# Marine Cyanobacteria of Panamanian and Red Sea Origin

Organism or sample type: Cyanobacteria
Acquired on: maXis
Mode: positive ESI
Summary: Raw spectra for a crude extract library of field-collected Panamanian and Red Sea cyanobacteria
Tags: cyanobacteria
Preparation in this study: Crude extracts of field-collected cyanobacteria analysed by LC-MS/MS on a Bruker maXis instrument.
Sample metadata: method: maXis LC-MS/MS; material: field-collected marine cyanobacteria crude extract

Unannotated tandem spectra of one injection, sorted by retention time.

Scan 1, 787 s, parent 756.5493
228.1390   0.030; 246.1494   0.036; 256.1351   0.064; 274.1449   0.093; 292.1555   0.035; 302.1404   0.076; 320.1517   0.260; 321.1538   0.044; 472.2679   0.058; 473.2718   0.028; 501.3202   0.037; 584.3947   0.143; 585.4003   0.058; 644.4163   0.116; 645.4213   0.050; 696.5211   0.155; 697.5248   0.083; 756.5421   1.000

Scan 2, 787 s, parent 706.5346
146.1151   0.155; 189.1287   0.099; 288.1240   0.123; 356.3097   0.075; 382.2148   0.137; 438.2740   0.101; 439.2916   0.128; 451.3041   0.072; 493.3338   0.078; 494.3463   0.100; 516.7271   0.073; 548.4011   0.068; 550.4236   0.088; 594.4004   0.077; 703.4876   0.093; 703.5250   0.095; 703.6336   0.078; 706.5284   1.000

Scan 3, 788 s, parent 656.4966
105.0696   0.082; 179.0705   0.146; 207.0673   0.264; 211.1253   0.091; 225.0758   0.678; 243.0903   0.084; 377.1960   0.097; 432.2390   0.203; 434.2536   0.146; 437.2143   0.085; 489.3186   0.169; 544.3622   0.415; 545.3607   0.114; 546.3762   0.234; 549.3417   0.256; 601.4412   0.194; 654.5963   0.124; 656.4876   1.000

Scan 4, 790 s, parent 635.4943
146.1180   0.737; 162.1211   0.350; 169.8012   0.416; 190.1366   0.496; 225.0766   0.496; 236.1320   0.387; 283.2774   0.679; 295.1845   0.496; 311.3128   0.540; 353.2335   0.372; 579.8873   0.445; 614.6057   0.431; 616.6393   0.379; 632.3942   0.401; 632.5070   0.781; 632.5668   0.650; 633.4581   1.000; 633.5442   0.613

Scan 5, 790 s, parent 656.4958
146.1128   0.245; 155.0731   0.166; 179.0679   0.259; 207.0673   0.253; 225.0780   0.642; 377.1910   0.229; 433.2402   0.174; 434.2526   0.180; 486.3595   0.182; 489.3190   0.393; 546.3771   0.358; 547.3781   0.188; 579.4869   0.162; 601.4423   0.393; 653.4891   0.235; 654.4218   0.170; 654.5216   0.164; 656.4863   1.000

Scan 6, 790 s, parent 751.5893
146.1164   0.957; 228.1386   0.288; 246.1456   0.322; 247.1334   0.336; 274.1425   0.767; 292.1516   0.464; 320.1463   1.000; 321.1529   0.313; 338.1541   0.396; 472.2685   0.447; 532.2907   0.402; 584.3899   0.573; 644.4133   0.892; 696.5228   0.832; 709.3710   0.271; 710.3911   0.533; 748.5850   0.282; 749.5276   0.792

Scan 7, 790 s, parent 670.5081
177.0874   0.110; 193.1188   0.093; 317.1190   0.044; 409.2943   0.070; 425.3207   0.037; 446.2487   0.213; 447.2557   0.061; 497.3791   0.040; 558.3759   0.242; 559.3750   0.120; 560.3643   0.056; 569.4337   0.036; 629.3844   0.039; 667.4979   0.039; 667.5480   0.038; 668.4630   0.043; 668.5471   0.054; 670.4996   1.000

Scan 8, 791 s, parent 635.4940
137.1293   0.488; 146.1221   0.298; 151.1506   0.357; 213.1435   0.500; 225.0864   0.280; 264.2702   0.393; 295.1799   0.458; 353.2351   1.000; 435.3824   0.333; 516.4229   0.262; 617.6005   0.322; 618.6075   0.298; 632.5209   0.304; 633.4243   0.696; 633.4568   0.661; 633.5395   0.696; 633.6063   0.423

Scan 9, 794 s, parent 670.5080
122.0976   0.044; 297.2278   0.069; 446.2545   0.197; 447.2628   0.103; 558.3813   0.476; 558.4476   0.051; 559.3749   0.146; 654.6326   0.095; 655.6384   0.046; 668.6183   0.046; 670.5026   1.000

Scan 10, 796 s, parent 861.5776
229.0852   0.090; 247.0960   0.098; 293.1037   0.100; 306.1084   0.130; 309.1017   0.084; 311.1129   0.231; 312.1225   0.098; 329.1182   0.094; 333.1001   0.152; 351.1050   0.104; 367.1765   0.085; 689.4344   0.087; 802.5635   0.115; 803.5650   0.157; 804.5746   0.091; 858.6152   0.161; 859.6135   0.165; 861.5699   1.000

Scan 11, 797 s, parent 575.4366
128.1085   0.011; 149.1313   0.008; 239.0562   0.011; 251.1909   0.007; 263.1735   0.006; 282.2781   0.006; 333.1711   0.011; 351.1779   0.064; 352.1751   0.009; 463.3029   0.141; 464.3038   0.057; 465.3092   0.009; 466.3111   0.008; 475.3923   0.008; 572.5065   0.010; 573.3994   0.010; 573.4648   0.012; 575.4282   1.000

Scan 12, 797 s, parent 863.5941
206.1268   0.068; 266.1178   0.067; 269.0751   0.079; 279.0807   0.071; 293.0981   0.090; 305.1068   0.133; 309.0969   0.063; 311.1139   0.332; 351.1067   0.135; 389.1539   0.069; 391.2112   0.071; 575.4304   0.089; 631.4036   0.066; 801.5426   0.151; 803.5595   0.099; 804.5743   0.069; 861.5691   0.855; 863.5814   1.000

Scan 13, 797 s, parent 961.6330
285.1047   0.075; 303.1205   0.108; 304.1232   0.075; 331.1163   0.099; 332.1237   0.078; 349.1272   0.131; 350.1288   0.076; 367.1423   0.107; 406.1852   0.138; 423.2004   0.073; 789.4812   0.070; 898.6348   0.082; 901.5957   0.087; 903.6199   0.072; 957.6453   0.070; 958.6610   0.860; 959.6570   0.476; 961.6211   1.000

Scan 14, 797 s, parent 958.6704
285.1143   0.090; 303.1242   0.117; 321.1340   0.095; 331.1205   0.114; 332.1233   0.074; 349.1300   0.327; 360.1792   0.085; 367.1398   0.140; 389.1772   0.066; 406.1877   0.132; 407.1967   0.082; 841.5715   0.067; 898.6345   0.105; 899.6497   0.070; 901.5954   0.076; 902.6089   0.069; 956.6458   0.387; 958.6561   1.000

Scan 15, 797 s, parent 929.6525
286.1405   0.264; 310.1847   0.361; 321.1854   0.348; 322.1616   0.256; 332.1595   0.361; 349.1762   0.317; 367.1897   0.502; 368.1897   0.326; 463.3965   0.264; 480.3453   0.251; 521.3177   0.247; 563.3688   0.428; 625.2720   0.467; 869.6257   1.000; 870.6219   0.873; 926.5043   0.269; 926.6007   0.256; 927.6899   0.366

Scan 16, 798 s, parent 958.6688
285.1114   0.109; 303.1219   0.132; 331.1174   0.182; 349.1293   0.295; 350.1302   0.061; 388.1800   0.083; 406.1871   0.143; 407.1852   0.090; 423.1968   0.073; 424.2095   0.066; 896.6276   0.062; 898.6328   0.097; 899.6298   0.112; 901.6047   0.107; 902.5954   0.127; 955.6176   0.087; 956.6431   0.294; 958.6617   1.000

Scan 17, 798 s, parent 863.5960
217.1012   0.088; 245.0865   0.088; 249.1107   0.118; 259.0999   0.121; 265.1089   0.086; 275.0899   0.117; 287.0919   0.191; 293.1037   0.202; 305.1021   0.185; 311.1140   0.320; 323.1130   0.114; 334.1013   0.144; 691.4347   0.093; 751.4511   0.100; 801.5501   0.085; 802.5552   0.165; 861.5682   0.853; 863.5853   1.000

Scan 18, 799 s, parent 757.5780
256.1293   0.060; 299.0549   0.056; 302.1295   0.057; 404.2457   0.055; 431.2490   0.143; 432.2401   0.068; 472.2536   0.048; 477.1824   0.049; 515.3093   0.056; 515.3808   0.144; 516.3857   0.098; 517.3640   0.055; 645.4476   0.119; 646.4509   0.057; 754.5484   0.057; 755.3070   0.053; 755.6247   0.062; 757.5709   1.000

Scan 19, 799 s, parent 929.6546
303.1706   0.112; 332.1414   0.122; 332.1675   0.095; 372.1757   0.082; 473.3869   0.112; 477.2975   0.099; 485.3835   0.127; 563.3715   0.108; 675.5057   0.087; 809.6127   0.082; 847.6463   0.083; 848.6405   0.086; 869.6188   0.268; 870.6234   0.131; 926.5974   0.135; 927.6479   0.099; 927.6956   0.096; 929.6469   1.000

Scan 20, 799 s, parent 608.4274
122.0977   0.045; 130.1640   0.058; 136.1123   0.045; 146.1180   0.388; 147.1219   0.097; 201.1633   0.060; 340.3145   0.082; 393.1369   0.061; 402.0673   0.060; 565.5805   0.041; 570.3965   0.036; 592.6142   0.037; 605.4207   0.093; 605.4838   0.085; 606.4275   0.098; 606.4866   0.094; 608.4222   1.000

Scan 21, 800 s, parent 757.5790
172.1124   0.048; 320.1137   0.035; 403.2623   0.035; 431.2551   0.081; 432.2445   0.108; 433.2478   0.051; 515.3195   0.037; 515.3856   0.131; 516.3880   0.046; 533.3257   0.071; 543.3827   0.051; 544.3667   0.045; 602.4551   0.035; 645.4485   0.152; 646.4520   0.093; 647.4493   0.076; 755.5384   0.048; 757.5744   1.000

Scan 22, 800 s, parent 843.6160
146.1150   0.071; 305.1440   0.105; 436.2920   0.071; 503.2462   0.070; 538.2180   0.066; 565.2565   0.063; 602.4246   0.122; 731.4891   0.071; 732.5145   0.062; 761.6127   0.117; 775.5374   0.081; 783.5845   0.155; 816.5212   0.055; 840.6690   0.071; 840.7125   0.055; 841.6107   0.057; 841.6777   0.062; 843.6158   1.000

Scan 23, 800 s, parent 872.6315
123.0946   0.066; 207.1357   0.067; 237.0769   0.053; 249.1197   0.062; 250.2510   0.050; 305.1050   0.103; 323.1179   0.109; 349.1579   0.062; 374.1904   0.053; 420.1998   0.063; 436.2651   0.062; 592.2689   0.094; 700.4870   0.062; 760.4912   0.051; 812.6050   0.094; 814.6110   0.073; 870.6104   0.339; 872.6263   1.000

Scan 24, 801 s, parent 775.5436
146.1197   0.036; 219.0647   0.025; 221.0795   0.031; 235.1934   0.033; 267.0852   0.042; 391.2836   0.029; 463.3009   0.025; 491.2561   0.025; 500.4078   0.025; 533.2635   0.030; 551.2880   0.044; 552.2856   0.025; 663.4081   0.319; 664.4158   0.132; 665.4220   0.093; 719.4697   0.043; 720.4747   0.026; 775.5363   1.000

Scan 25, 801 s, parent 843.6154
215.0885   0.048; 293.1100   0.050; 305.1507   0.104; 417.2913   0.057; 436.2884   0.098; 503.2307   0.058; 518.2728   0.048; 519.1843   0.056; 519.3428   0.052; 569.2928   0.070; 671.4566   0.067; 731.4826   0.085; 761.5968   0.073; 783.5883   0.155; 784.5894   0.098; 840.8212   0.083; 841.8817   0.056; 843.6083   1.000

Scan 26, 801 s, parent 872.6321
122.0992   0.118; 279.1218   0.066; 323.1165   0.188; 324.1191   0.063; 360.1425   0.102; 362.1620   0.118; 374.1951   0.061; 379.1858   0.099; 400.2037   0.066; 421.1924   0.072; 593.2766   0.080; 758.4836   0.085; 813.6072   0.084; 815.5811   0.079; 816.5699   0.071; 869.5886   0.084; 870.6083   0.314; 872.6248   1.000

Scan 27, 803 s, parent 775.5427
193.0862   0.041; 265.0710   0.032; 267.0851   0.146; 391.2802   0.027; 551.2810   0.053; 552.2883   0.026; 589.3346   0.027; 607.3384   0.045; 663.4098   0.257; 664.4104   0.089; 665.4149   0.047; 666.4221   0.034; 717.5234   0.037; 719.4682   0.029; 720.4653   0.027; 773.4134   0.053; 773.5346   0.028; 775.5347   1.000

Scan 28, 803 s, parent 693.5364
130.1594   0.438; 281.2472   0.653; 297.1610   0.669; 311.3094   0.314; 411.2752   1.000; 463.3944   0.430; 588.5435   0.331; 663.4274   0.669; 688.9865   0.364; 689.5139   0.331; 690.5159   0.736; 690.6677   0.471; 691.4680   0.562

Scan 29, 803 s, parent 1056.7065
241.2264   0.065; 362.1755   0.058; 380.1784   0.055; 398.1972   0.056; 399.2094   0.074; 444.1963   0.123; 773.4285   0.056; 824.5381   0.069; 878.6309   0.078; 936.6281   0.127; 996.6655   0.130; 997.6647   0.101; 997.7070   0.085; 1052.7170   0.083; 1056.6925   1.000

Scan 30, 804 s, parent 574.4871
109.1034   0.500; 122.0956   0.909; 128.1071   0.681; 136.1183   0.437; 180.0980   0.278; 276.1930   0.514; 472.3659   0.312; 476.3991   0.638; 477.4138   0.396; 531.3269   0.298; 533.3699   0.638; 551.3938   0.285; 552.3958   0.271; 554.3826   0.298; 571.2704   0.264; 571.4137   0.812; 572.4183   1.000; 572.5317   0.312

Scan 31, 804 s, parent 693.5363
146.1161   0.778; 153.0910   0.323; 267.0860   0.238; 401.3135   0.344; 411.2681   0.349; 412.2820   0.249; 508.4085   0.317; 519.3600   0.238; 605.4185   0.222; 607.4686   0.312; 651.4793   0.365; 663.4227   0.302; 689.5135   0.429; 690.4467   0.381; 690.5367   0.323; 691.4580   1.000; 691.5416   0.519; 691.6967   0.635

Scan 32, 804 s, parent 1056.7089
342.1119   1.000; 352.1947   0.357; 370.2011   0.357; 377.1206   0.580; 426.1898   0.357; 444.2050   0.946; 445.2112   0.438; 885.5363   0.438; 996.6785   0.839; 997.6615   0.723; 998.7052   0.339; 1052.8179   0.348; 1054.7653   0.375

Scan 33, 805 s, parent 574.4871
123.0970   0.035; 128.1097   0.040; 147.1194   0.064; 150.1411   0.035; 231.2264   0.043; 315.2002   0.038; 316.1932   0.048; 351.1783   0.035; 463.3037   0.140; 464.3055   0.049; 475.3977   0.051; 476.4041   0.051; 533.3699   0.061; 554.4200   0.046; 557.4496   0.044; 571.4319   0.055; 572.4059   0.069; 574.4802   1.000

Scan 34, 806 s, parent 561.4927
107.0818   0.074; 122.0965   0.166; 133.1004   0.084; 264.2773   0.099; 309.2328   0.081; 460.3781   0.071; 461.1661   0.080; 463.3943   0.182; 464.4161   0.066; 465.4062   0.084; 523.3013   0.095; 523.3929   0.084; 545.5018   0.115; 558.5002   0.074; 559.2778   0.096; 559.3884   0.372; 559.4417   0.147; 561.4863   1.000

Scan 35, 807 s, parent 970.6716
122.0952   0.458; 217.1059   0.297; 334.0964   0.366; 351.1032   0.541; 372.1808   0.356; 375.2026   0.302; 418.1886   1.000; 419.2059   0.380; 489.3066   0.351; 492.2568   0.400; 910.6273   0.556; 911.6451   0.312; 913.6730   0.366; 966.5836   0.302; 967.6890   0.551; 968.5867   0.297; 968.6523   0.302; 968.7128   0.302

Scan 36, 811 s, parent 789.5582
111.1180   0.061; 122.0957   0.075; 175.1121   0.065; 277.1068   0.069; 279.0893   0.064; 280.0912   0.104; 335.2234   0.061; 505.2844   0.113; 549.3961   0.064; 565.3004   0.078; 673.4498   0.095; 677.4235   0.146; 677.4962   0.061; 678.4514   0.131; 729.5305   0.078; 786.5872   0.146; 787.5952   0.240; 789.5518   1.000

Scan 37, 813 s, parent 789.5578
205.0842   0.036; 207.1009   0.037; 235.0976   0.078; 251.0864   0.047; 279.0892   0.138; 505.2737   0.043; 548.3893   0.057; 565.3005   0.058; 617.4050   0.041; 674.4636   0.072; 675.4614   0.033; 677.4235   0.167; 678.4368   0.128; 729.5255   0.069; 786.5833   0.207; 787.4225   0.033; 787.5880   0.205; 789.5491   1.000

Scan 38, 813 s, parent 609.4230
122.0946   0.037; 146.1171   0.155; 151.1243   0.041; 284.2606   0.028; 369.1963   0.028; 442.2369   0.033; 479.2549   0.034; 511.3897   0.039; 511.4819   0.039; 590.5851   0.034; 606.4316   0.056; 607.4782   0.028; 607.5908   0.030; 609.4157   1.000

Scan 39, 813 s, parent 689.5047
217.1041   0.025; 221.0400   0.028; 227.1503   0.036; 289.2141   0.034; 335.1085   0.046; 415.3230   0.040; 465.2453   0.123; 466.2424   0.038; 525.2893   0.046; 577.3732   0.168; 578.3852   0.111; 579.3789   0.026; 663.5847   0.036; 686.5245   0.075; 686.6651   0.025; 687.5104   0.089; 687.6532   0.032; 689.4971   1.000

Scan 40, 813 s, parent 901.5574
130.1589   0.143; 503.2395   0.103; 531.2377   0.188; 549.2497   0.186; 559.2383   0.171; 560.2417   0.127; 591.2590   1.000; 592.2618   0.447; 608.2653   0.385; 609.2698   0.435; 610.2720   0.150; 865.5418   0.233; 866.5250   0.207; 883.5366   0.306; 884.5412   0.357; 885.5454   0.108; 898.5709   0.120; 898.6126   0.112

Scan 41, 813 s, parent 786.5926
177.0908   0.101; 207.0993   0.162; 235.0955   0.250; 279.0869   0.300; 280.0929   0.087; 450.2140   0.084; 562.3357   0.084; 565.3018   0.115; 617.3997   0.099; 672.4442   0.122; 674.4619   0.225; 675.4634   0.095; 677.4260   0.302; 678.4374   0.088; 679.4398   0.083; 729.5374   0.214; 784.5788   0.187; 786.5856   1.000

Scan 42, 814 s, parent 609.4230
122.0951   0.073; 128.1065   0.024; 136.1119   0.023; 142.0496   0.022; 146.1180   0.132; 150.1294   0.023; 165.0898   0.027; 221.0853   0.027; 269.3158   0.025; 284.2571   0.033; 296.3282   0.025; 441.2301   0.031; 442.2336   0.034; 511.4813   0.025; 606.4363   0.034; 606.5663   0.030; 607.4580   0.029; 609.4162   1.000

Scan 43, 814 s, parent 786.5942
207.1011   0.143; 235.0982   0.254; 251.0955   0.077; 261.0754   0.142; 279.0864   0.672; 297.0972   0.193; 353.1571   0.103; 505.2824   0.140; 565.2952   0.099; 617.4080   0.194; 674.4603   0.179; 677.4213   0.344; 678.4305   0.274; 679.4395   0.077; 729.5255   0.232; 730.5320   0.094; 784.5671   0.138; 786.5855   1.000

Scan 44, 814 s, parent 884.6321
122.0967   0.108; 146.1174   0.072; 302.1691   0.101; 353.1519   0.079; 374.1588   0.161; 375.1653   0.072; 512.6694   0.076; 549.2684   0.156; 607.3007   0.073; 608.2944   0.087; 712.4777   0.092; 772.5029   0.111; 824.5970   0.104; 825.6102   0.111; 881.5886   0.076; 881.6490   0.081; 882.8036   0.076; 884.6232   1.000

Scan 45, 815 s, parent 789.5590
207.1028   0.071; 217.0869   0.032; 233.0836   0.032; 235.0975   0.085; 251.0901   0.038; 279.0875   0.267; 280.0902   0.047; 297.0963   0.086; 505.2762   0.037; 617.4027   0.111; 618.4051   0.032; 677.4247   0.111; 678.4299   0.056; 729.5298   0.171; 730.5307   0.063; 786.5849   0.108; 787.5878   0.080; 789.5500   1.000

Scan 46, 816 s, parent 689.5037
146.1227   0.104; 164.1330   0.057; 197.0917   0.049; 356.1454   0.060; 465.2448   0.204; 468.2485   0.074; 565.4313   0.063; 577.3686   0.292; 578.3730   0.236; 579.3839   0.262; 580.3942   0.094; 640.8209   0.059; 686.4589   0.062; 686.5165   0.164; 687.4267   0.085; 687.5151   0.253; 687.5785   0.069; 689.4980   1.000

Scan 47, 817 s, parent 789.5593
207.1004   0.191; 217.0856   0.076; 233.0810   0.101; 235.0961   0.180; 251.0900   0.126; 261.0742   0.090; 279.0859   1.000; 280.0903   0.132; 297.0960   0.331; 505.2748   0.134; 617.3995   0.321; 618.4052   0.127; 677.4202   0.271; 678.4189   0.118; 729.5242   0.506; 730.5272   0.256; 786.5795   0.238; 787.5833   0.176

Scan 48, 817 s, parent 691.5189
146.1184   0.304; 355.1280   0.095; 407.2544   0.103; 447.2331   0.120; 465.2440   0.359; 467.2562   0.439; 468.2663   0.124; 523.9730   0.116; 577.3690   0.149; 578.3760   0.137; 579.3813   0.835; 580.3846   0.247; 581.3780   0.131; 679.4439   0.105; 687.5550   0.105; 688.5244   0.105; 688.6569   0.100; 689.4971   1.000

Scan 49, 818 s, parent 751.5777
146.1175   0.300; 198.1276   0.413; 204.0885   0.287; 278.1364   0.287; 292.3122   0.407; 322.1306   0.333; 381.1442   0.393; 469.3178   0.293; 495.3489   0.287; 709.3782   0.480; 710.3760   0.580; 711.3680   0.747; 712.3729   0.567; 747.5422   0.347; 748.4918   0.587; 748.5443   0.313; 748.7535   0.420; 749.5176   1.000

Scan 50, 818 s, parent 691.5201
146.1176   0.159; 147.1186   0.032; 311.2985   0.023; 465.2427   0.093; 466.2482   0.055; 467.2598   0.077; 505.3030   0.028; 549.4733   0.058; 577.3674   0.097; 578.3724   0.052; 579.3897   0.264; 580.3909   0.085; 581.3922   0.028; 688.5344   0.024; 688.5799   0.027; 688.6744   0.028; 689.4944   0.364; 691.5104   1.000

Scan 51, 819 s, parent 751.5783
469.3138   0.051; 470.3156   0.099; 471.3282   0.033; 510.3582   0.038; 515.3721   0.046; 645.4423   0.050; 709.4621   0.060; 710.3839   0.055; 711.3770   0.052; 712.3788   0.069; 748.5348   0.082; 749.5253   0.072; 749.6553   0.079; 751.5674   1.000

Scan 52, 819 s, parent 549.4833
168.0775   0.125; 210.1304   0.128; 250.1626   0.227; 298.3476   0.222; 308.2088   0.227; 409.2081   0.168; 420.3297   0.250; 449.3811   0.179; 452.3899   0.170; 509.3809   0.281; 527.3971   0.142; 546.3859   0.156; 546.4329   0.202; 546.5034   0.264; 547.3773   0.170; 547.4459   0.230; 547.4895   0.241; 549.4756   1.000

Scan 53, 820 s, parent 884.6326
118.1240   0.027; 122.0962   0.055; 282.1465   0.025; 284.1687   0.034; 302.1764   0.040; 328.1553   0.076; 346.1643   0.049; 374.1626   0.226; 375.1678   0.065; 392.1702   0.039; 445.2624   0.024; 501.3337   0.027; 712.4761   0.095; 772.4955   0.052; 824.6008   0.131; 825.6056   0.079; 826.6072   0.035; 884.6239   1.000

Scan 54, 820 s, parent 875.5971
209.0847   0.094; 221.0794   0.150; 245.0791   0.202; 249.1149   0.092; 287.0921   0.350; 288.1042   0.083; 305.1028   0.306; 323.1133   0.458; 324.1171   0.137; 329.1466   0.097; 374.1657   0.093; 379.1745   0.160; 703.4518   0.114; 871.5984   0.077; 871.6447   0.089; 872.6174   0.194; 873.6363   0.110; 875.5898   1.000

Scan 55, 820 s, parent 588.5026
136.1096   0.085; 487.3909   0.064; 488.3956   0.055; 489.3958   0.049; 489.4502   0.057; 548.3975   0.056; 585.4638   0.060; 586.4456   0.129; 586.5284   0.114; 588.4994   1.000

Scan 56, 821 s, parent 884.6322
122.0947   0.043; 282.1501   0.042; 284.1669   0.046; 300.1613   0.049; 328.1581   0.067; 346.1635   0.043; 347.1690   0.049; 374.1602   0.301; 375.1639   0.082; 600.3497   0.059; 712.4774   0.087; 713.4882   0.049; 772.4960   0.074; 773.5175   0.039; 824.5989   0.238; 825.6023   0.165; 826.6058   0.057; 884.6219   1.000

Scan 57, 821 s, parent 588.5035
109.0995   0.025; 122.0956   0.033; 146.1168   0.034; 154.0467   0.053; 495.3658   0.030; 546.4123   0.016; 585.2704   0.031; 585.4550   0.038; 585.5189   0.017; 586.3970   0.049; 586.4743   0.034; 588.4962   1.000

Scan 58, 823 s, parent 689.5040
122.0959   0.060; 128.1073   0.030; 146.1138   0.035; 309.1374   0.037; 353.1187   0.041; 427.2702   0.037; 447.2375   0.047; 465.2462   0.241; 466.2541   0.069; 467.2562   0.075; 468.2627   0.032; 577.3714   0.500; 578.3740   0.158; 579.3842   0.269; 580.3896   0.033; 686.3521   0.032; 687.4734   0.064; 689.4962   1.000

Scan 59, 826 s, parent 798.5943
118.1254   0.406; 136.1108   0.413; 243.1699   0.420; 285.8600   0.476; 317.2281   0.420; 381.2233   0.434; 462.2050   0.574; 555.3493   0.308; 574.3289   0.364; 686.4525   1.000; 687.4608   0.503; 688.4626   0.385; 794.5501   0.322; 795.5818   0.951; 795.6673   0.532; 796.5770   0.483; 796.6082   0.657; 796.6926   0.455

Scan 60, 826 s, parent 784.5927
205.0853   0.165; 223.0958   0.150; 233.0791   0.486; 235.0941   0.124; 251.0896   0.271; 261.0757   0.227; 279.0848   1.000; 280.0877   0.114; 297.0932   0.662; 298.0950   0.098; 595.4271   0.100; 596.4224   0.078; 617.3974   0.257; 672.4417   0.074; 677.4216   0.206; 707.5436   0.089; 729.5272   0.280; 781.6018   0.078
